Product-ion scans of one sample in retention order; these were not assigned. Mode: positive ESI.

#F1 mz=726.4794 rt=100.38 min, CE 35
{"m_z": [708.4327, 707.4536, 691.2573, 690.5845, 673.3201, 562.5706, 561.5414, 529.3246, 511.2817],
 "rel_int": [13, 6, 6, 4, 32, 15, 19, 100, 6]}

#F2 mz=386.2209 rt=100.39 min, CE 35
{"m_z": [371.0761, 369.7571, 368.8835, 368.2389, 344.3473, 342.2479, 332.3932, 328.2969, 324.0603, 318.1730, 301.0379, 284.2133, 279.0084, 273.8686, 263.0784, 241.2443, 208.9633, 184.2025, 142.0349, 134.1186],
 "rel_int": [18, 18, 6, 100, 12, 5, 8, 16, 14, 11, 8, 9, 6, 4, 12, 8, 4, 9, 6, 11]}

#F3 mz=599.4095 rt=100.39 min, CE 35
{"m_z": [584.1600, 581.4687, 567.5418, 563.6550, 551.9979, 541.4465, 527.1584, 525.3441, 505.4441, 499.8842, 495.3893, 481.5280, 480.0964, 467.3859, 444.9879, 423.2293, 418.1913, 413.4314, 411.2886, 397.2802, 395.1252, 353.3682, 345.8700, 339.3091, 337.3477, 319.3251, 301.1390, 209.1566],
 "rel_int": [13, 100, 16, 19, 11, 49, 19, 28, 12, 8, 8, 7, 12, 7, 10, 8, 7, 10, 7, 9, 10, 16, 6, 7, 10, 12, 7, 7]}

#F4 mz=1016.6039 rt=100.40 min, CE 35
{"m_z": [956.8945, 915.0356, 786.4105, 757.7887, 653.5842, 572.9620, 535.6132, 485.3315],
 "rel_int": [17, 16, 100, 15, 19, 32, 20, 24]}

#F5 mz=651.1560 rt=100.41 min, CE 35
{"m_z": [632.6306, 565.0056, 519.1635, 433.1259, 271.0935],
 "rel_int": [7, 8, 54, 6, 100]}

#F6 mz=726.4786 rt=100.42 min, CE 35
{"m_z": [708.7288, 707.6519, 691.2412, 673.4324, 666.2061, 655.2215, 562.5710, 561.4205, 529.4045, 511.4600],
 "rel_int": [8, 4, 11, 27, 4, 7, 8, 14, 100, 9]}

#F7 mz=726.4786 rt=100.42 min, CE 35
{"m_z": [709.8337, 709.1348, 690.4484, 683.5281, 674.5360, 667.4119, 653.6215, 650.9191, 639.4577, 625.4973, 616.3989, 597.5989, 563.3102, 562.4271, 561.4468, 555.3619, 539.7226, 538.9112, 530.2432, 503.4812, 449.2424, 425.3765, 421.2861, 415.1334, 413.0685, 407.2207, 369.1673, 367.3580],
 "rel_int": [84, 100, 38, 61, 57, 58, 41, 31, 43, 77, 32, 38, 59, 45, 54, 50, 34, 33, 72, 51, 29, 33, 29, 37, 44, 80, 38, 58]}

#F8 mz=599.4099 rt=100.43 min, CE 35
{"m_z": [581.4955, 571.5272, 557.5680, 551.7203, 541.5214, 539.3745, 519.5271, 511.3773, 507.5886, 506.4765, 497.3215, 491.3450, 487.8992, 455.2531, 445.5154, 433.2347, 391.2521, 372.3336, 371.3386, 339.1044, 335.3989, 329.0335, 317.8278, 263.0797, 247.2721, 233.1300, 215.2184, 196.2034],
 "rel_int": [100, 14, 11, 15, 29, 31, 23, 21, 26, 11, 14, 29, 11, 9, 15, 16, 14, 11, 12, 11, 25, 14, 22, 13, 13, 9, 18, 17]}

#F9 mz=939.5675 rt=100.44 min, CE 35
{"m_z": [924.6945, 921.8115, 904.3353, 886.4897, 883.1348, 880.0991, 865.9100, 865.2316, 853.3474, 851.7553, 851.1135, 779.6960, 747.0980, 722.3964, 689.7034, 641.2969, 597.3134, 576.6500, 557.5372, 501.3029, 472.3766, 468.1431, 450.8385, 430.9917, 419.2106, 417.3340, 383.1546, 296.3129],
 "rel_int": [8, 6, 100, 56, 6, 8, 9, 14, 6, 23, 8, 6, 8, 12, 11, 10, 6, 6, 8, 11, 9, 7, 10, 6, 12, 16, 6, 7]}

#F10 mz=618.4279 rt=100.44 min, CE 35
{"m_z": [601.6447, 600.3407, 586.4947, 585.6282, 584.6512, 582.6955, 572.5761, 560.4243, 559.7626, 558.9473, 556.8710, 530.5728, 523.1561, 516.4778, 514.2455, 476.2397, 441.2377, 409.1495, 403.2892, 397.9645, 390.1396, 346.3192, 333.2020, 310.0403, 309.3122, 237.1796, 208.1614, 181.0673],
 "rel_int": [19, 100, 9, 9, 10, 8, 33, 27, 29, 29, 19, 19, 18, 11, 17, 19, 13, 14, 13, 25, 7, 13, 17, 9, 17, 19, 7, 8]}

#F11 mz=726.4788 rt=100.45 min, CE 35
{"m_z": [709.9160, 709.0662, 695.3314, 684.5945, 683.6107, 665.3577, 653.4554, 643.7218, 607.5938, 597.3312, 593.4581, 585.2222, 583.3149, 579.4581, 569.1093, 563.6257, 562.6467, 555.5165, 530.8640, 529.7576, 523.4251, 477.0469, 465.3100, 443.3557, 421.2234, 344.8784, 325.3856, 293.3672],
 "rel_int": [33, 48, 35, 28, 89, 55, 89, 58, 34, 40, 39, 36, 36, 35, 63, 28, 100, 34, 50, 52, 35, 28, 59, 38, 35, 39, 37, 33]}

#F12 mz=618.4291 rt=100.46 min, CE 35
{"m_z": [600.4783, 588.7891, 572.1203, 562.6207, 560.2913, 558.4537, 556.7044, 535.4916, 534.3536, 530.5005, 518.7818, 517.5667, 516.2786, 463.3124, 449.9092, 446.2297, 434.5239, 429.1705, 403.3817, 380.3386, 378.3546, 347.2857, 346.2194, 340.4167, 337.3309, 323.2891, 320.3507, 181.0759],
 "rel_int": [100, 7, 5, 8, 16, 52, 18, 8, 9, 11, 10, 7, 4, 6, 6, 7, 8, 11, 5, 8, 19, 7, 5, 12, 8, 9, 15, 4]}

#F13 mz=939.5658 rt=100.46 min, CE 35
{"m_z": [922.1390, 904.1787, 893.9205, 880.0558, 827.7607, 806.8993, 749.5024, 740.3038, 665.1312, 643.1972, 625.5541, 607.3331, 600.9933, 593.7556, 576.6698, 557.4113, 539.2416, 471.7066, 461.0900, 449.2657, 436.4030, 435.5061, 432.4135, 418.4747, 417.2216, 361.3864],
 "rel_int": [26, 67, 88, 80, 26, 24, 32, 39, 27, 34, 21, 67, 29, 60, 65, 96, 69, 42, 82, 52, 44, 64, 80, 85, 100, 37]}

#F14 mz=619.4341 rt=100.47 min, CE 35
{"m_z": [601.4929, 591.5503, 575.4688, 563.5216, 561.3716, 559.3907, 557.5146, 542.5472, 528.3270, 519.5042, 517.5345, 501.5149, 475.7393, 455.1750, 431.5040, 423.4305, 416.3955, 407.2161, 373.3292, 369.0836, 337.4033, 313.1198, 309.9467, 281.2771, 275.1342, 267.1946, 235.7434, 218.8564],
 "rel_int": [100, 9, 13, 23, 54, 14, 12, 11, 6, 11, 12, 11, 7, 6, 6, 10, 6, 7, 24, 11, 14, 6, 13, 9, 7, 14, 6, 7]}

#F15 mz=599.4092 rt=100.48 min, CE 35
{"m_z": [581.3592, 563.2168, 555.5552, 553.3452, 545.7940, 541.2352, 539.1276, 535.4207, 529.3290, 523.7393, 507.5964, 489.0749, 483.3737, 469.8600, 467.4584, 453.1945, 393.3162, 379.2737, 365.2460, 327.3486, 325.1414, 319.2928, 301.1845, 297.2240, 286.2855, 259.0760, 245.2475, 183.1585],
 "rel_int": [100, 33, 47, 48, 17, 75, 38, 26, 34, 21, 38, 21, 57, 20, 34, 15, 40, 26, 39, 16, 36, 25, 29, 24, 16, 17, 52, 26]}

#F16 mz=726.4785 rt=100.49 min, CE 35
{"m_z": [709.4118, 697.5621, 685.0624, 683.2443, 681.7056, 674.7038, 667.2767, 639.5655, 623.5151, 613.6371, 607.4120, 593.2184, 581.5786, 565.3340, 563.0579, 561.6627, 542.7554, 539.0593, 512.2613, 502.1617, 479.2598, 467.5671, 455.2417, 431.4837, 427.1177, 423.4774, 399.0701, 340.8642],
 "rel_int": [100, 21, 33, 59, 19, 17, 38, 29, 19, 21, 15, 22, 35, 19, 50, 29, 24, 18, 18, 23, 29, 19, 18, 17, 26, 24, 15, 18]}

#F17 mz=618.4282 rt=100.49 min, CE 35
{"m_z": [603.1535, 601.0893, 600.2132, 590.1601, 586.6165, 576.5592, 574.4081, 560.4924, 556.9935, 544.5422, 533.8737, 530.5745, 529.6772, 514.2872, 491.9882, 474.4738, 467.0598, 423.9860, 422.4193, 414.2712, 411.9851, 372.0737, 364.3958, 337.1094, 318.1634, 310.7156, 201.0245, 197.0176],
 "rel_int": [6, 11, 100, 15, 13, 11, 6, 74, 9, 15, 23, 57, 12, 11, 7, 20, 6, 9, 7, 14, 6, 8, 17, 12, 20, 9, 21, 11]}

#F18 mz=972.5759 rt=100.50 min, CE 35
{"m_z": [954.3834, 913.9366, 888.1087, 798.3847, 779.1011, 760.2421, 742.3574, 695.6682, 496.4978, 460.3380, 449.3423, 438.6868, 419.1931, 394.0146, 366.6911, 322.9650],
 "rel_int": [26, 100, 23, 23, 37, 14, 30, 24, 12, 24, 22, 14, 24, 20, 20, 41]}

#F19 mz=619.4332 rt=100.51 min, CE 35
{"m_z": [601.4894, 591.6234, 583.3965, 575.5792, 573.3812, 571.4827, 561.4720, 559.6327, 545.4341, 533.1562, 531.3688, 517.6274, 507.5245, 496.6051, 466.6834, 461.3361, 449.1536, 437.1432, 429.3284, 411.2944, 396.7138, 389.2968, 365.3960, 349.3892, 311.2174, 271.3040, 269.0286, 264.9265],
 "rel_int": [100, 6, 12, 23, 26, 12, 57, 17, 9, 9, 52, 7, 7, 7, 11, 13, 12, 27, 6, 6, 7, 8, 6, 6, 9, 6, 9, 9]}

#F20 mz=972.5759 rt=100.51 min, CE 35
{"m_z": [955.7646, 942.6264, 939.6436, 929.0857, 913.4398, 885.7621, 885.1147, 875.8192, 871.4550, 823.7034, 813.9068, 779.5569, 694.2285, 681.6962, 631.3501, 609.6211, 599.4207, 577.7712, 577.1284, 553.2971, 517.8323, 485.1225, 422.8092, 412.0944, 410.9758, 350.9532, 307.1740, 306.0086],
 "rel_int": [72, 58, 21, 18, 30, 38, 35, 30, 46, 31, 100, 36, 49, 44, 47, 40, 29, 18, 41, 33, 20, 68, 29, 18, 28, 25, 56, 31]}

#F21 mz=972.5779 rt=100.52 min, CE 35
{"m_z": [954.8388, 930.3207, 912.8359, 864.5121, 844.6010, 822.7093, 788.9907, 682.6673, 645.2390, 644.2993, 499.2717, 496.1036, 454.8740, 410.8893, 366.9864, 305.2612, 296.9734],
 "rel_int": [39, 58, 50, 32, 35, 61, 28, 99, 39, 37, 19, 32, 36, 100, 89, 25, 39]}

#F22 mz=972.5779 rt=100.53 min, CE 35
{"m_z": [955.6306, 945.8510, 927.5955, 914.9088, 913.4447, 899.5242, 841.2690, 809.5406, 783.7910, 763.2566, 703.9376, 675.7512, 637.1974, 631.3842, 553.1287, 517.4139, 501.0967, 413.3431, 366.9902, 364.9796, 352.9215, 349.1403, 324.0522, 323.1430, 310.2548, 309.1443, 294.9276, 278.8465],
 "rel_int": [29, 29, 24, 26, 41, 46, 25, 23, 21, 24, 27, 22, 25, 47, 29, 29, 32, 26, 63, 31, 30, 32, 45, 100, 21, 27, 33, 30]}

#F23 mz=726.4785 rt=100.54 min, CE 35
{"m_z": [710.6050, 709.6954, 685.4589, 669.4937, 666.7791, 656.8991, 640.8497, 638.4708, 633.4691, 630.7150, 628.9295, 561.5226, 559.8539, 540.1487, 528.8146, 522.6546, 517.7300, 514.7190, 513.5748, 500.3236, 482.6773, 477.4785, 476.8463, 412.7429, 390.2750, 389.0425, 369.4155, 356.2402],
 "rel_int": [100, 45, 19, 83, 25, 13, 26, 18, 11, 12, 25, 24, 20, 12, 12, 22, 48, 15, 43, 41, 36, 12, 22, 35, 21, 16, 12, 21]}

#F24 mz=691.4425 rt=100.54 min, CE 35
{"m_z": [673.4643, 672.4789, 661.4584, 655.3751, 645.7917, 643.4932, 633.5005, 631.4350, 616.5598, 603.2805, 595.6861, 589.3846, 556.7142, 547.1987, 529.3923, 519.2288, 502.4417, 473.4458, 469.3795, 455.4844, 425.2197, 419.4737, 389.4284, 371.2292, 351.3333, 337.2067, 335.4141, 267.2357],
 "rel_int": [100, 15, 32, 48, 17, 31, 74, 50, 16, 38, 14, 15, 18, 62, 91, 19, 17, 30, 14, 28, 16, 15, 23, 25, 29, 32, 23, 30]}

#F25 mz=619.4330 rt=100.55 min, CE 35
{"m_z": [601.4714, 590.8826, 589.2409, 587.4501, 578.4057, 573.2162, 563.2397, 561.6915, 560.9805, 557.4579, 545.3472, 533.5529, 531.2558, 519.5845, 505.6133, 503.3665, 478.2275, 477.5099, 475.5312, 473.5100, 411.1282, 391.6947, 389.1319, 377.2890, 345.3183, 255.2324, 238.1928, 181.1725],
 "rel_int": [100, 8, 11, 10, 10, 13, 8, 47, 24, 8, 7, 21, 19, 10, 9, 10, 9, 8, 14, 16, 8, 10, 6, 8, 6, 7, 8, 8]}

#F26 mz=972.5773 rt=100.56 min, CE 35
{"m_z": [944.7214, 931.5928, 927.9482, 925.6878, 914.9034, 827.3656, 646.5339, 638.6898, 541.2354, 520.7192, 393.3149, 384.1159, 368.2347, 366.7378, 352.7855, 349.1242, 309.2091, 295.0234],
 "rel_int": [39, 30, 35, 53, 47, 28, 53, 100, 19, 44, 24, 74, 21, 54, 22, 33, 33, 47]}

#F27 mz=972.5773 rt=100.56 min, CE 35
{"m_z": [955.7556, 954.7381, 915.8027, 913.8348, 902.0279, 875.7512, 857.3668, 779.4857, 771.2466, 759.5946, 735.6767, 687.2502, 673.3088, 660.4726, 632.1741, 631.3890, 619.1708, 569.2878, 532.4956, 447.7819, 396.1863, 394.7602, 366.9937, 350.6541, 325.0458, 323.9615, 297.0331, 281.3269],
 "rel_int": [21, 38, 100, 37, 17, 39, 25, 39, 21, 25, 40, 53, 51, 49, 36, 23, 17, 40, 41, 37, 20, 25, 52, 20, 23, 62, 46, 25]}

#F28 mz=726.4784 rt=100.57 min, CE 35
{"m_z": [710.6899, 709.7291, 700.4688, 694.4555, 684.4442, 682.7823, 670.7584, 669.6887, 668.5643, 640.3690, 639.5215, 614.3351, 611.9896, 594.4499, 592.5944, 581.9872, 570.2485, 532.7352, 485.0598, 447.2964, 446.3609, 406.2921, 370.7551, 331.9033, 299.0755, 297.3456, 272.0926, 253.2029],
 "rel_int": [100, 38, 8, 30, 26, 31, 11, 12, 10, 31, 9, 25, 31, 10, 22, 13, 21, 12, 10, 11, 15, 14, 13, 14, 19, 14, 24, 8]}

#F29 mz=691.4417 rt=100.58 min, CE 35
{"m_z": [673.5900, 672.8056, 655.5785, 633.6185, 632.5781, 631.5687, 630.9456, 603.4629, 595.6530, 561.4881, 555.5635, 547.3937, 529.4035, 519.4785, 503.3570, 489.4191, 473.5442, 445.2585, 433.4111, 429.2985, 413.2587, 395.2026, 393.0470, 356.9565, 339.1927, 307.2467, 269.2330, 267.2595],
 "rel_int": [100, 74, 62, 55, 15, 42, 17, 14, 17, 12, 16, 34, 42, 25, 12, 18, 12, 25, 14, 14, 15, 16, 29, 15, 27, 18, 33, 13]}

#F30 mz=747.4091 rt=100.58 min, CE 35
{"m_z": [729.1186, 700.5753, 689.3348, 687.2184, 685.8312, 673.5002, 658.5524, 644.8830, 641.2573, 628.3831, 616.6234, 603.4750, 560.7067, 548.1620, 547.2469, 544.5793, 535.1918, 531.2797, 505.2745, 477.3912, 474.9449, 469.1569, 397.2077, 353.2210, 341.0831, 325.0244, 309.0648, 297.3011],
 "rel_int": [100, 5, 36, 25, 10, 11, 5, 5, 5, 7, 5, 9, 6, 5, 32, 7, 63, 9, 6, 8, 5, 34, 8, 7, 5, 5, 4, 5]}

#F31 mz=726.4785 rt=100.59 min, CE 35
{"m_z": [711.8101, 710.0323, 700.5711, 694.2315, 692.2555, 686.3116, 682.4936, 672.6331, 668.6480, 667.7874, 656.7571, 654.2083, 650.6168, 640.1084, 630.4416, 627.4491, 618.5179, 606.7257, 532.5764, 524.7290, 520.1882, 487.3545, 411.0419, 390.6741, 368.0290, 322.2220, 226.0326, 209.2137],
 "rel_int": [33, 100, 29, 81, 36, 26, 41, 28, 32, 40, 22, 37, 48, 34, 63, 51, 48, 60, 46, 33, 27, 39, 45, 28, 28, 22, 23, 29]}

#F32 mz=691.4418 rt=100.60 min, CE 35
{"m_z": [673.3403, 655.4658, 637.4558, 632.6981, 631.3142, 629.1925, 613.3347, 603.4184, 585.5142, 547.2334, 529.4987, 527.6031, 525.2787, 515.6093, 470.3420, 463.3567, 449.5267, 443.4520, 441.3848, 419.0282, 413.0955, 411.2756, 407.7339, 365.7349, 349.0412, 337.3991, 335.2964, 267.2101],
 "rel_int": [100, 46, 12, 9, 27, 12, 11, 10, 9, 28, 30, 9, 9, 9, 10, 10, 12, 15, 9, 13, 21, 10, 10, 10, 12, 20, 12, 14]}

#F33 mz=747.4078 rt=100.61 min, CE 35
{"m_z": [729.5469, 728.6915, 711.3477, 710.5323, 704.7117, 701.4666, 697.6171, 688.6945, 686.3289, 685.3483, 675.2457, 673.4918, 672.8177, 669.4165, 647.5436, 619.8061, 584.7714, 563.4144, 547.1486, 535.3888, 525.2722, 519.3486, 485.1149, 469.1987, 458.8769, 425.3752, 375.1929, 372.9586],
 "rel_int": [100, 93, 11, 12, 12, 10, 9, 15, 15, 27, 11, 10, 18, 11, 9, 9, 16, 9, 38, 71, 18, 12, 14, 58, 10, 10, 9, 9]}

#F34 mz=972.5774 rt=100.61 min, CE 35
{"m_z": [956.5833, 955.1406, 930.2527, 914.1827, 886.6603, 843.1611, 822.5006, 780.4144, 735.1268, 715.5941, 697.3431, 678.5671, 676.0691, 637.6125, 594.6752, 586.4482, 557.5197, 529.2217, 516.3261, 454.1921, 412.1347, 397.1643, 367.2371, 351.0682, 322.3078, 313.2753, 310.9987, 277.1765],
 "rel_int": [100, 23, 20, 16, 13, 47, 50, 19, 22, 28, 45, 41, 18, 14, 32, 33, 22, 15, 15, 29, 18, 29, 13, 19, 27, 16, 33, 20]}

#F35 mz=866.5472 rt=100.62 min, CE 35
{"m_z": [849.0749, 848.1340, 837.5964, 830.8504, 828.9894, 813.2090, 807.5905, 806.5312, 798.5897, 768.4133, 766.0244, 762.7774, 744.6547, 651.5493, 635.4578, 624.8862, 619.1184, 607.9727, 521.7287, 521.1204, 507.3326, 503.2607, 487.3169, 482.4946, 436.3550, 413.3773, 305.2016, 286.8831],
 "rel_int": [80, 48, 8, 13, 8, 19, 9, 26, 9, 14, 10, 9, 8, 10, 18, 9, 15, 8, 11, 23, 100, 24, 8, 27, 9, 12, 15, 8]}

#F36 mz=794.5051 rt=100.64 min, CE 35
{"m_z": [776.6792, 759.4289, 758.6281, 751.8486, 748.3133, 741.4842, 736.0201, 734.3127, 708.7367, 692.5490, 674.5356, 671.4134, 653.5657, 648.5361, 604.6154, 597.2820, 588.5644, 579.4703, 522.7733, 520.6234, 514.4912, 487.7303, 450.2570, 433.4828, 400.2845, 371.2324, 317.1222, 263.1141],
 "rel_int": [21, 12, 12, 11, 19, 15, 9, 22, 12, 12, 10, 11, 12, 11, 9, 100, 9, 11, 10, 10, 10, 10, 9, 12, 11, 14, 13, 9]}

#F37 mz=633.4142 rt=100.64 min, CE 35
{"m_z": [633.4081, 616.1325, 615.2453, 603.6760, 589.5356, 576.8305, 575.5182, 559.2703, 558.4687, 545.3804, 541.4305, 533.1494, 521.2421, 515.1334, 463.4293, 461.1734, 429.3729, 407.3983, 389.2260, 383.1965, 371.4258, 368.2088, 325.1239, 323.2375, 295.1339, 279.1834, 214.7843, 182.0724],
 "rel_int": [13, 20, 100, 6, 13, 17, 33, 13, 7, 21, 6, 6, 10, 6, 24, 6, 5, 6, 13, 6, 7, 7, 12, 12, 6, 5, 6, 8]}

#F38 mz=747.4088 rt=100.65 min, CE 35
{"m_z": [729.4982, 728.8002, 711.3072, 701.5803, 689.5157, 686.8253, 671.3860, 659.5344, 651.4354, 647.0180, 640.4828, 629.3531, 583.4788, 578.8668, 565.4195, 559.5859, 547.2767, 535.3289, 521.7354, 513.6260, 485.0886, 469.2058, 466.8444, 415.3723, 394.6933, 381.2377, 265.0558, 243.0546],
 "rel_int": [100, 29, 11, 9, 8, 15, 8, 12, 10, 11, 8, 10, 9, 8, 7, 9, 22, 66, 9, 10, 7, 66, 11, 8, 8, 8, 7, 7]}

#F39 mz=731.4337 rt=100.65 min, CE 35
{"m_z": [519.3831, 453.2904],
 "rel_int": [100, 57]}

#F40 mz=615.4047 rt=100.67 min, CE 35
{"m_z": [597.3673, 557.4812, 429.2929, 389.2960, 377.2909, 261.1452],
 "rel_int": [100, 16, 17, 5, 5, 5]}

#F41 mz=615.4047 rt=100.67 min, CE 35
{"m_z": [598.4548, 570.0406, 558.4128, 557.1575, 540.1123, 527.6301, 521.1172, 516.2598, 514.4698, 448.5106, 446.2659, 440.1549, 430.3811, 412.4863, 380.2032, 365.2641, 321.0702, 317.2925, 314.3550, 311.2316, 308.1903, 304.3801, 277.2681, 256.2274, 223.2569, 207.0231, 190.9915, 188.2206],
 "rel_int": [76, 6, 100, 33, 7, 8, 6, 7, 5, 7, 5, 12, 21, 6, 10, 5, 6, 7, 6, 8, 10, 5, 6, 6, 5, 6, 6, 6]}

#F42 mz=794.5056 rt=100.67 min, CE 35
{"m_z": [776.8116, 776.0516, 758.5524, 751.3870, 748.5905, 734.3561, 716.3587, 708.5866, 705.3658, 675.7454, 660.3723, 622.5769, 614.8294, 597.4769, 592.4257, 579.8229, 568.5091, 550.3931, 543.5124, 535.2269, 520.1285, 518.3344, 467.3121, 365.1225, 363.6835, 266.9785, 264.0820, 239.1527],
 "rel_int": [19, 21, 14, 17, 13, 13, 7, 7, 9, 17, 18, 22, 24, 100, 8, 11, 9, 9, 8, 9, 8, 10, 11, 9, 14, 7, 7, 15]}

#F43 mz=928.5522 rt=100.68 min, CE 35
{"m_z": [909.8460, 773.3712, 716.0549, 702.6810, 649.1320, 643.4865, 583.6940, 561.4858, 542.9786, 524.8293, 426.6784, 412.6655, 393.1403, 369.1161, 367.0767, 323.1028, 265.1440, 263.1694, 259.0545],
 "rel_int": [51, 71, 93, 44, 64, 38, 100, 51, 94, 58, 51, 71, 89, 64, 48, 53, 71, 34, 67]}

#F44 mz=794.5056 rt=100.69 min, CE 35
{"m_z": [777.2841, 765.6808, 735.6238, 734.6135, 727.7076, 721.7220, 718.5038, 711.4636, 709.4749, 705.1107, 697.8594, 691.5452, 665.3135, 635.4249, 621.6996, 607.3880, 601.7432, 598.4919, 575.0904, 551.2077, 547.3221, 529.2261, 523.2856, 515.6188, 467.2919, 455.1097, 407.3775, 388.0681],
 "rel_int": [59, 29, 57, 47, 37, 37, 31, 39, 35, 32, 41, 41, 29, 35, 40, 81, 40, 100, 37, 52, 46, 44, 31, 35, 35, 37, 49, 40]}

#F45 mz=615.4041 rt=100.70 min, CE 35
{"m_z": [597.3814, 557.3959, 539.4337, 429.4030, 389.3145, 377.2784, 285.1919, 261.1766],
 "rel_int": [100, 35, 5, 21, 5, 6, 4, 5]}

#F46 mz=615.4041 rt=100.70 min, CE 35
{"m_z": [601.5196, 598.4708, 597.3955, 574.6153, 573.4539, 558.3870, 528.5376, 522.6368, 516.5958, 512.3730, 499.2680, 496.4186, 447.4905, 442.2135, 430.2423, 417.0606, 397.3541, 388.4404, 387.2986, 355.0684, 353.3353, 338.2900, 310.2523, 308.7524, 300.2204, 277.1385, 259.1557, 177.9876],
 "rel_int": [6, 100, 5, 5, 6, 93, 10, 4, 9, 5, 8, 9, 8, 5, 10, 6, 7, 4, 6, 7, 5, 7, 5, 5, 5, 4, 10, 7]}

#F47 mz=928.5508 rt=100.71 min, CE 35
{"m_z": [884.8602, 868.8555, 778.7460, 766.4922, 674.2947, 656.7775, 650.4150, 631.0186, 611.0905, 587.4285, 556.9843, 543.0838, 534.4988, 517.1435, 427.1255, 411.1326, 397.3468, 374.9860, 366.9535, 350.8723, 349.1518, 325.3029, 322.9469, 309.0589, 307.0513, 278.7514, 264.8699, 263.1283],
 "rel_int": [10, 18, 12, 10, 10, 9, 9, 27, 11, 12, 11, 19, 11, 9, 12, 23, 13, 8, 100, 12, 9, 19, 54, 75, 22, 34, 46, 42]}

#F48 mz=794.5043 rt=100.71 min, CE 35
{"m_z": [794.5054, 776.8614, 776.0871, 762.4772, 759.3632, 748.3113, 734.5494, 706.4761, 674.5802, 671.3451, 653.6191, 631.8515, 616.2911, 604.4814, 597.5432, 579.3746, 546.4670, 539.0696, 527.6151, 503.4598, 494.5830, 485.7555, 462.3970, 403.1548, 384.9816, 313.3462, 289.3573, 285.1730],
 "rel_int": [45, 24, 37, 15, 21, 30, 50, 22, 24, 27, 38, 22, 22, 24, 100, 40, 16, 14, 17, 15, 20, 24, 23, 34, 15, 19, 14, 16]}

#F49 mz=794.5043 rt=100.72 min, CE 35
{"m_z": [777.3912, 751.4338, 741.6027, 735.6304, 731.5065, 721.3264, 707.3580, 695.5087, 665.3967, 654.8564, 623.4700, 591.5520, 587.3086, 579.6410, 578.4943, 563.6623, 535.2451, 519.4238, 507.5229, 497.5892, 489.3132, 463.2169, 450.5134, 449.4354, 436.5206, 377.0558, 375.3749, 339.3327],
 "rel_int": [100, 28, 25, 23, 21, 21, 20, 34, 17, 15, 16, 18, 19, 15, 16, 20, 15, 21, 15, 28, 14, 18, 18, 27, 12, 26, 14, 15]}

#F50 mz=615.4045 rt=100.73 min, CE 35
{"m_z": [597.4050, 557.4822, 497.3405, 447.2693, 445.3080, 429.3884, 364.3016, 299.2090],
 "rel_int": [100, 39, 5, 4, 5, 19, 4, 4]}

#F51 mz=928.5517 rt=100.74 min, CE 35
{"m_z": [895.0528, 875.2115, 870.0995, 821.1720, 768.1396, 733.1707, 649.5991, 648.7927, 631.0145, 599.1703, 587.5490, 579.3349, 498.5983, 411.0469, 410.4391, 394.8173, 368.9243, 366.8702, 350.9970, 349.1913, 323.2820, 322.6563, 320.7006, 309.1585, 305.0912, 278.7862, 265.0655, 263.0448],
 "rel_int": [21, 15, 13, 13, 14, 13, 14, 16, 15, 28, 15, 18, 14, 26, 32, 15, 33, 17, 25, 13, 39, 36, 17, 100, 18, 88, 24, 73]}

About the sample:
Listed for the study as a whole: Petroselinum crispum, blank sample
Instrument: LTQ-FT (Thermo Fisher Scientific)
Sample: organism: Petroselinum crispum; cultivar: Paramount; treatment: greenhouse grown
Dataset: LC-MS analysis of parsley
